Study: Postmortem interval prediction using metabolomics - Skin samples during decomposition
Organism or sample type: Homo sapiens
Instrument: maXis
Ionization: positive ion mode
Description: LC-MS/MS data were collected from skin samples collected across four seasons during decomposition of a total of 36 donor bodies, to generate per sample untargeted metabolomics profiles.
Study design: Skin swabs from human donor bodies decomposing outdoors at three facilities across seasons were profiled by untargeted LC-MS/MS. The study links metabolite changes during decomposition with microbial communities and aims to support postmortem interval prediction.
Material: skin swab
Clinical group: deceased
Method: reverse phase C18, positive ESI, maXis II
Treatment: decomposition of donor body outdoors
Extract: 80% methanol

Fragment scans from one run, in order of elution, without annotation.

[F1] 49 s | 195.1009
strong (>30%): 133.083 195.097
medium (5-30%): 96.045 117.006 141.097 171.071 177.117
weak (<5%): 105.037 151.106

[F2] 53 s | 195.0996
strong (>30%): 195.097
medium (5-30%): 105.035 159.057 172.982 177.115

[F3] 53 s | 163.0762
strong (>30%): 105.034
medium (5-30%): 89.060 122.070

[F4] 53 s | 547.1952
strong (>30%): 337.104
medium (5-30%): 233.051 233.084 338.107
weak (<5%): 104.109 115.957 212.986 265.127 278.920 336.776 337.010 339.110 365.140 545.188

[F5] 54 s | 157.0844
strong (>30%): 157.081
medium (5-30%): 84.048 131.975 139.116

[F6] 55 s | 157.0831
strong (>30%): 157.084
medium (5-30%): 99.044 100.050 125.019
weak (<5%): 139.075 155.165

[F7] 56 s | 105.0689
strong (>30%): 105.029 105.072
medium (5-30%): 104.110
weak (<5%): 105.153

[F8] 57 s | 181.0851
strong (>30%): 134.066 139.027 159.963 164.066 164.111

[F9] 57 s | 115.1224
strong (>30%): 115.124
medium (5-30%): 115.072
weak (<5%): 115.198

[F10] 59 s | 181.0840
strong (>30%): 181.082
medium (5-30%): 105.034 106.037 145.039 147.115 159.978 163.073
weak (<5%): 175.968

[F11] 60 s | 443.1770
strong (>30%): 233.079
medium (5-30%): 233.039 234.000 234.081 239.060 259.089 271.069 303.176 313.094 357.037 387.064 413.266
weak (<5%): 267.250 382.327

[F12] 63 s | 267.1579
strong (>30%): 124.034 160.983 169.970 173.087 206.202 211.058 231.144 245.068 250.156
medium (5-30%): 245.945

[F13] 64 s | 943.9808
strong (>30%): 943.992
medium (5-30%): 221.061 255.952 277.833 387.865 601.765 622.655 645.954 689.219 705.136 714.274 729.219 735.209 789.969

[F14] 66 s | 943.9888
strong (>30%): 943.999
medium (5-30%): 211.014 353.068 426.948 632.204 633.314 657.969 677.229
weak (<5%): 382.091 607.974 626.938 733.093 789.984 901.944

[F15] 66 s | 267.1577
strong (>30%): 245.047 267.158
medium (5-30%): 105.035 123.009 193.121 195.173 197.018 199.024 205.192 207.065 249.135 250.154 258.073

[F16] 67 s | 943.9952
strong (>30%): 944.006
medium (5-30%): 203.024 245.044 337.105 364.085 365.084 400.122 576.891 626.186 663.326 692.956 789.830
weak (<5%): 360.305 856.867

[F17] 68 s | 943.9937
strong (>30%): 943.995
medium (5-30%): 186.978 229.916 238.080 337.113 445.966 499.149 624.918 635.320 846.936 940.936
weak (<5%): 489.903 800.335 826.011

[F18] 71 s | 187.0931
strong (>30%): 187.092
medium (5-30%): 135.943 144.045 144.144 146.936 153.958 165.056 170.122 171.038 173.114
weak (<5%): 141.110

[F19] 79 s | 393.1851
strong (>30%): 233.080
medium (5-30%): 114.131 168.038 183.099 184.088 197.116 209.129 223.094 233.014 233.043 233.120 234.079 347.214 353.181

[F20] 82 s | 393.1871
strong (>30%): 233.077
medium (5-30%): 105.033 114.093 149.023 150.033 183.092 195.070 229.020 234.074 268.052 329.184
weak (<5%): 185.076 201.140 278.081

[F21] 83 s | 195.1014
strong (>30%): 195.099
medium (5-30%): 193.182

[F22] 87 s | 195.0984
strong (>30%): 194.121 195.096
medium (5-30%): 194.089

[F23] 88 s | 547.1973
strong (>30%): 337.105
medium (5-30%): 233.080 338.115 339.103
weak (<5%): 151.109 234.094 287.010 321.938 334.951 336.983 338.059 365.108 365.136 409.048

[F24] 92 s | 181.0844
strong (>30%): 181.083
weak (<5%): 109.981 114.944 123.040 137.115 141.062 141.949 153.083 153.134 154.099 157.076 159.967 165.040 167.124

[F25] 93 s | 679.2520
strong (>30%): 337.101 365.135
medium (5-30%): 338.102 365.047 366.144
weak (<5%): 105.035 259.922 338.004 339.096 341.290 362.955 363.208 364.917 367.140

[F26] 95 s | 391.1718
strong (>30%): 233.080
medium (5-30%): 96.085 158.057 181.083 197.119 215.021 233.045 233.896 234.076 275.120 373.176 375.312 389.199 389.234

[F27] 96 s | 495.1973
strong (>30%): 337.104
medium (5-30%): 338.082 338.113 339.109
weak (<5%): 225.107 225.215 233.078 247.077 259.037 264.087 272.098 291.064 339.084 351.186

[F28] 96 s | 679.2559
strong (>30%): 337.108 365.138
medium (5-30%): 338.114 366.130
weak (<5%): 220.929 227.059 298.133 336.946 337.012 339.098 339.113 365.035 367.142 481.334

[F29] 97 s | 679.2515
strong (>30%): 337.102 365.137
medium (5-30%): 338.111 366.139
weak (<5%): 197.079 243.059 337.020 338.972 339.117 347.030 365.252 365.993 367.153 371.207

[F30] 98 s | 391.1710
strong (>30%): 233.077
medium (5-30%): 109.106 141.084 148.989 173.049 175.095 181.078 183.089 189.078 195.094 233.035 234.088 235.083 283.120

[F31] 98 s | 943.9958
strong (>30%): 943.993
medium (5-30%): 298.058 359.259 396.990 401.889 447.857 449.758 543.726 600.064 643.206 731.186 757.266 930.992 940.901

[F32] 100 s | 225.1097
strong (>30%): 225.113
medium (5-30%): 97.992 135.084 149.127 157.047 161.084 162.097 192.063 207.139
weak (<5%): 195.886 221.037

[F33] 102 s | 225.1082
strong (>30%): 105.021 127.083 129.088 163.074 189.072 202.993 204.143 207.133 209.153

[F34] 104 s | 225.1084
strong (>30%): 76.038 88.991 105.034 111.087 167.099 179.971 185.029 190.962 198.143 207.146 209.075 209.126 211.095
medium (5-30%): 165.057

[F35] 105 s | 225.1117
strong (>30%): 225.115
medium (5-30%): 107.053 117.073 125.089 131.079 134.100 147.072 166.086 190.966 207.077 207.116
weak (<5%): 209.055 219.032 221.881

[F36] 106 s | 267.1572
strong (>30%): 105.038 127.066 149.092 154.090 190.058 207.073 223.116 231.097 243.045 248.125 248.224 250.146 263.012 265.249

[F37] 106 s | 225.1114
strong (>30%): 107.051 225.114
medium (5-30%): 76.038 108.058 149.057 150.063 166.118 179.075 182.054 185.019 207.136 209.162 212.982 219.034

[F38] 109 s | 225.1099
strong (>30%): 225.108
medium (5-30%): 125.063 151.082 165.130 167.148 191.085 195.066 200.998 221.055

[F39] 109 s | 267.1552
strong (>30%): 267.158
medium (5-30%): 173.108 185.022 191.099 197.015 209.110 215.029 227.037 241.027 249.081 249.142
weak (<5%): 230.081

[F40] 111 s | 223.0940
strong (>30%): 223.092
medium (5-30%): 205.124 206.079

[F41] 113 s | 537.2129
strong (>30%): 337.107
medium (5-30%): 223.095 338.104 365.105 365.134 404.199 535.180
weak (<5%): 230.050 248.027 292.217 315.083 366.146 381.025 535.127

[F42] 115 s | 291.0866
strong (>30%): 123.033 139.033 141.044 147.046 165.060 212.917
medium (5-30%): 127.047 140.038 160.990 185.032 196.063 207.070 257.087 273.080

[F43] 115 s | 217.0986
strong (>30%): 105.035 121.032 145.078 170.149 183.098 200.124 215.026
medium (5-30%): 99.044 141.098 144.087 173.110 175.087 177.074 199.053

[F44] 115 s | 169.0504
strong (>30%): 169.047
medium (5-30%): 109.022 111.002 141.023 151.070

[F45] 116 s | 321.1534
strong (>30%): 303.143 321.150
medium (5-30%): 118.092 122.096 152.922 188.086 205.101 233.072 235.108 241.067 261.055 299.067 303.074 304.149

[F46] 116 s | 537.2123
strong (>30%): 337.103
medium (5-30%): 225.110 338.109 365.139
weak (<5%): 221.113 223.100 223.137 229.039 243.082 246.056 254.108 337.008 339.119 403.133

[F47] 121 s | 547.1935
strong (>30%): 337.103
medium (5-30%): 190.141 233.081 338.113 339.111
weak (<5%): 203.071 233.014 233.049 248.252 293.029 337.164 366.124 387.155 393.065

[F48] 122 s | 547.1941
strong (>30%): 337.105
medium (5-30%): 233.078 337.046 338.111 339.109
weak (<5%): 146.993 190.149 234.089 247.076 248.097 291.034 338.030 339.136 365.138

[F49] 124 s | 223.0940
strong (>30%): 223.091
medium (5-30%): 98.972 111.036 139.069 147.089 165.034 169.048 178.058 182.086 199.062 201.011 207.099

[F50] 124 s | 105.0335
strong (>30%): 105.034 105.070
medium (5-30%): 104.846

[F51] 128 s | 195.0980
strong (>30%): 195.095
medium (5-30%): 149.096 177.053

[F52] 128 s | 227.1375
strong (>30%): 227.139
medium (5-30%): 105.035 112.036 123.004 135.122 151.139 166.119 167.013 167.111 171.152 203.051 208.098 209.153 211.098

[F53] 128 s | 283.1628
strong (>30%): 99.116 106.035 125.049 133.079 135.106 149.135 184.171 191.113 209.188 241.848 265.253 266.267 267.071 281.178

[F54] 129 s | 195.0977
strong (>30%): 195.100
medium (5-30%): 86.010 107.050 116.076 137.061 147.056 167.067 178.991 179.100

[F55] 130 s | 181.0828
strong (>30%): 181.082
medium (5-30%): 157.984 159.954 159.968 163.081

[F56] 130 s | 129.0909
strong (>30%): 111.083 129.093
weak (<5%): 83.082

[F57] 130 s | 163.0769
strong (>30%): 163.078
medium (5-30%): 105.025 105.036 137.061

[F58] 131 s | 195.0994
strong (>30%): 195.098
medium (5-30%): 123.084 147.086 153.093 155.068 161.107
weak (<5%): 99.111

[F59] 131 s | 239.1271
strong (>30%): 105.032 163.080
medium (5-30%): 98.054 101.051 141.086 163.035 164.079 175.039 181.057 192.039 219.029 220.089 223.169 235.039

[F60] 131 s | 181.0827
strong (>30%): 181.085
medium (5-30%): 121.028 149.040 162.058 164.078 165.100

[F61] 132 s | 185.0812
strong (>30%): 125.060 153.057 185.078
medium (5-30%): 95.090 101.053 121.105 154.064 165.087 166.082 167.070 167.102 168.071 168.088 170.051

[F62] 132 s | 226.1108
strong (>30%): 121.092 123.120 125.061 146.975 149.059 167.143 179.094 181.047 189.111 199.080 209.135 209.156 212.997
medium (5-30%): 159.002

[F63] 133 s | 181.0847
strong (>30%): 181.083
medium (5-30%): 99.040 128.945 157.977 161.098 163.021 163.071 164.060 164.123 165.098

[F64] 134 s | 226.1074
strong (>30%): 97.065 109.100 134.008 143.080 165.088 167.050 167.071 175.028 178.062 191.105 194.054 198.145 199.094 211.088

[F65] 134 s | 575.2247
strong (>30%): 337.100 365.132
medium (5-30%): 97.094 233.072 261.072 261.106 262.108 262.167 337.062 338.109 346.254 366.136 367.143 573.305

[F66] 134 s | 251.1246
strong (>30%): 251.123
medium (5-30%): 111.126 123.072 157.074 165.039 189.012 192.102 209.127 211.004 218.152 233.096 235.036 235.064 235.190

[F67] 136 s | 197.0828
strong (>30%): 197.080
medium (5-30%): 85.992 105.030 110.058 139.077 150.091 151.039 157.066 163.154 168.069 179.054 180.064 181.086 182.063

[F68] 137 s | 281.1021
strong (>30%): 86.100 127.041 135.116 157.166 163.156 185.089 195.022 204.080 234.153 243.063 251.078 259.003 265.153 265.242

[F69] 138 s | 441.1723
strong (>30%): 233.076 441.170
medium (5-30%): 105.035
weak (<5%): 180.107 185.050 241.141 243.057 244.063 255.057 297.143 309.152 324.931 381.129 425.285

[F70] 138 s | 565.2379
strong (>30%): 251.126 303.081 435.126
medium (5-30%): 251.069 252.130 304.083 337.096 337.107 365.133 436.134
weak (<5%): 243.060 253.112 253.152 436.117

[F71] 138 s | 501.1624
strong (>30%): 501.155
medium (5-30%): 86.095 190.145 239.127 257.059 261.063 261.116 271.066 313.151 317.078 337.109 441.160 484.219 499.167

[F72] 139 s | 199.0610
strong (>30%): 111.082 123.046 140.048 181.065 199.063
medium (5-30%): 95.029 139.077 155.051 156.072 159.148 167.012 167.038 174.089 181.131

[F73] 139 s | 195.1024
strong (>30%): 93.074 116.067 138.087

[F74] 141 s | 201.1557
strong (>30%): 201.157
medium (5-30%): 85.059 97.061 99.045 105.076 131.089 133.068 153.139 163.146 164.153 173.047 178.988 182.096 189.049

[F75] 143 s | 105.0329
strong (>30%): 105.036
medium (5-30%): 104.100 105.003 105.015 105.070

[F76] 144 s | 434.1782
strong (>30%): 209.079 233.074 303.086
medium (5-30%): 165.048 183.101 193.032 209.051 218.051 234.081 247.056 251.120 303.032 304.086 349.135

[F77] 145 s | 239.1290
strong (>30%): 163.078
medium (5-30%): 106.038 109.104 111.047 124.062 139.105 148.080 163.107 164.022 164.084 167.114 176.034 221.070 233.074

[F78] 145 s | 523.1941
strong (>30%): 337.107
medium (5-30%): 209.081 283.146 338.092 338.112 339.101 366.118 370.116 487.145 521.192
weak (<5%): 319.108 327.088 433.948 498.264

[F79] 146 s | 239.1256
strong (>30%): 105.031 126.057 161.086 163.054 163.073 239.125
medium (5-30%): 117.090 125.030 164.079 174.055 177.091 193.140 215.021 223.141

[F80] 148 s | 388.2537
strong (>30%): 177.109 371.237 388.248
medium (5-30%): 89.063 97.070 100.073 141.094 149.062 177.057 195.110 233.072 308.109 372.229 386.098

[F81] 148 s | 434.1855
strong (>30%): 233.082 303.084
medium (5-30%): 165.055 190.067 216.129 229.155 234.091 261.116 283.077 295.071 304.070 305.093 393.213 415.276

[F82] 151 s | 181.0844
strong (>30%): 181.083
medium (5-30%): 97.955 107.082 139.078 165.096 177.977

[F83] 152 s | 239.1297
strong (>30%): 105.029 111.047 163.074 223.142
medium (5-30%): 106.051 153.046 163.021 163.046 181.091 181.126 203.037 221.122 223.092 235.000

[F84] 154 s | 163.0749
strong (>30%): 105.035 163.071
medium (5-30%): 104.887 106.010 133.049 145.085

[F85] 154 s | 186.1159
strong (>30%): 93.072 95.048 97.057 99.086 105.028 121.104 123.079 141.093 167.105 168.077 169.133 175.050
medium (5-30%): 145.962 169.110

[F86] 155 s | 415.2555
strong (>30%): 133.087 177.090 177.115
medium (5-30%): 114.046 119.011 149.070 176.052 195.102 205.056 221.136 229.043 268.172 371.109 413.213

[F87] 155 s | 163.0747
strong (>30%): 105.034 163.073
weak (<5%): 105.105

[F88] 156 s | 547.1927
strong (>30%): 337.103
medium (5-30%): 233.075 338.105
weak (<5%): 121.067 230.104 234.080 247.103 258.132 275.058 305.080 321.907 338.025 339.178 529.276

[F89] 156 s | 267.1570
strong (>30%): 267.154
medium (5-30%): 85.065 112.071 123.077 163.079 189.085 209.123 215.023 231.098 231.122 249.116 249.154 250.118 265.145

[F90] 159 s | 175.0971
strong (>30%): 175.094
medium (5-30%): 83.083 97.063 106.039 139.074 157.083
weak (<5%): 76.038 95.090 111.077 129.085 132.094 141.083 156.102

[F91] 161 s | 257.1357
strong (>30%): 257.138
medium (5-30%): 105.027 111.077 121.033 163.059 167.082 179.038 207.073 207.106 220.207 223.128 238.190 239.100 255.055
